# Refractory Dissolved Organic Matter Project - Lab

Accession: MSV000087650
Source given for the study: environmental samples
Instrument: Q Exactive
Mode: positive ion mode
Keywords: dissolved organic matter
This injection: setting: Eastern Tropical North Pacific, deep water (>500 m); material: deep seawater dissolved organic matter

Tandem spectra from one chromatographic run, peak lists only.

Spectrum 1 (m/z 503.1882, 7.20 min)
55.910 / 100, 55.914 / 51, 215.106 / 25, 229.086 / 24, 257.117 / 25, 299.127 / 28, 323.129 / 25, 347.161 / 24, 365.138 / 24, 365.175 / 31, 369.170 / 31, 379.191 / 28, 383.149 / 36, 383.186 / 26, 397.202 / 24, 411.181 / 40, 425.198 / 30, 443.171 / 40, 443.209 / 28, 459.194 / 47, 471.156 / 65, 485.222 / 46

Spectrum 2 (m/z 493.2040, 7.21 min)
273.112 / 2, 281.117 / 2, 285.113 / 2, 299.127 / 2, 311.163 / 2, 317.139 / 2, 327.160 / 2, 337.143 / 2, 341.139 / 2, 341.174 / 2, 355.153 / 2, 369.136 / 2, 373.166 / 2, 377.119 / 3, 383.145 / 3, 415.173 / 3, 419.171 / 2, 433.189 / 4, 461.179 / 15, 475.191 / 3, 479.993 / 3, 493.211 / 100

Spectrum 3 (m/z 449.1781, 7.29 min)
297.114 / 3, 297.149 / 3, 311.129 / 3, 311.164 / 3, 325.145 / 3, 329.139 / 4, 329.176 / 2, 339.123 / 3, 339.160 / 3, 343.155 / 3, 353.175 / 3, 357.135 / 3, 357.166 / 4, 371.146 / 4, 371.182 / 4, 389.156 / 4, 389.202 / 3, 405.187 / 3, 417.146 / 5, 417.198 / 3, 431.214 / 3, 449.175 / 100

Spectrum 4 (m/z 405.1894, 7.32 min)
267.138 / 7, 271.131 / 8, 281.152 / 6, 285.113 / 7, 285.147 / 12, 295.132 / 7, 299.127 / 10, 299.163 / 12, 309.148 / 8, 313.143 / 14, 327.122 / 7, 327.159 / 19, 331.154 / 10, 341.174 / 8, 345.133 / 9, 345.170 / 21, 355.153 / 11, 359.185 / 11, 373.127 / 7, 373.165 / 15, 387.180 / 10, 405.193 / 100

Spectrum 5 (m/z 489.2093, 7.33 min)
295.131 / 37, 309.112 / 36, 309.148 / 45, 323.127 / 55, 323.164 / 45, 337.143 / 57, 351.159 / 59, 369.169 / 48, 379.151 / 63, 379.191 / 49, 383.147 / 38, 383.185 / 37, 393.169 / 50, 397.165 / 51, 411.181 / 62, 415.174 / 59, 429.192 / 100, 445.182 / 46, 445.221 / 47, 457.188 / 80, 471.195 / 69, 479.998 / 53

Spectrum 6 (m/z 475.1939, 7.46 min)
295.133 / 2, 323.165 / 2, 327.160 / 2, 337.145 / 3, 337.181 / 2, 341.176 / 2, 351.160 / 2, 355.153 / 2, 355.192 / 2, 365.140 / 2, 369.171 / 2, 369.208 / 2, 379.154 / 2, 397.165 / 2, 397.204 / 2, 415.172 / 2, 415.220 / 2, 431.206 / 4, 443.162 / 4, 457.174 / 2, 457.235 / 2, 475.193 / 100

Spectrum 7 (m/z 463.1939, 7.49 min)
297.111 / 2, 297.145 / 2, 311.127 / 3, 325.143 / 3, 329.137 / 2, 339.122 / 2, 339.159 / 3, 343.153 / 3, 353.137 / 3, 357.171 / 2, 367.153 / 2, 367.190 / 2, 371.150 / 3, 385.160 / 4, 385.200 / 2, 389.162 / 2, 403.176 / 4, 419.204 / 3, 431.167 / 5, 445.175 / 3, 445.224 / 2, 463.198 / 100

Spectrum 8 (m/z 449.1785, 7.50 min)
269.116 / 3, 283.133 / 3, 297.113 / 3, 311.132 / 3, 311.164 / 3, 315.123 / 3, 329.139 / 4, 329.175 / 3, 339.123 / 2, 339.160 / 4, 343.155 / 4, 353.175 / 4, 357.135 / 3, 357.168 / 4, 371.151 / 4, 371.184 / 4, 389.159 / 5, 389.198 / 3, 417.146 / 5, 417.198 / 3, 431.211 / 3, 449.173 / 100

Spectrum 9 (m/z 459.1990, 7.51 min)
51.018 / 4, 51.022 / 6, 307.135 / 3, 321.113 / 2, 321.149 / 4, 325.145 / 3, 335.166 / 2, 339.160 / 4, 349.142 / 3, 353.176 / 4, 367.155 / 4, 367.192 / 3, 381.171 / 5, 381.208 / 3, 385.161 / 3, 399.179 / 5, 413.194 / 4, 415.216 / 3, 427.172 / 4, 441.183 / 5, 441.241 / 3, 459.204 / 100

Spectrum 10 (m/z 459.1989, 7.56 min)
51.018 / 4, 51.022 / 6, 285.149 / 2, 293.154 / 2, 321.148 / 3, 335.165 / 3, 339.160 / 3, 349.144 / 2, 353.175 / 3, 367.151 / 4, 381.170 / 5, 381.208 / 3, 385.164 / 3, 395.184 / 2, 399.179 / 4, 399.218 / 2, 413.189 / 3, 415.210 / 3, 427.172 / 4, 441.183 / 3, 441.229 / 2, 459.204 / 100

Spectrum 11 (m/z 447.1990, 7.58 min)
283.131 / 43, 295.133 / 59, 299.125 / 43, 309.148 / 58, 313.144 / 67, 323.128 / 43, 323.164 / 54, 327.159 / 67, 337.144 / 70, 341.138 / 50, 341.175 / 79, 351.159 / 46, 355.155 / 76, 369.171 / 91, 369.206 / 47, 373.166 / 72, 387.146 / 42, 387.181 / 94, 397.163 / 51, 401.196 / 53, 415.173 / 100, 429.186 / 92

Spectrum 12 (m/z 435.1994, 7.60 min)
245.115 / 36, 271.132 / 37, 283.132 / 45, 297.148 / 49, 301.143 / 46, 311.128 / 49, 311.163 / 38, 315.159 / 51, 325.143 / 70, 329.139 / 50, 329.176 / 38, 339.160 / 48, 343.154 / 100, 357.171 / 90, 361.164 / 49, 375.139 / 55, 375.183 / 76, 385.165 / 62, 389.198 / 41, 403.137 / 36, 403.176 / 69, 417.191 / 42
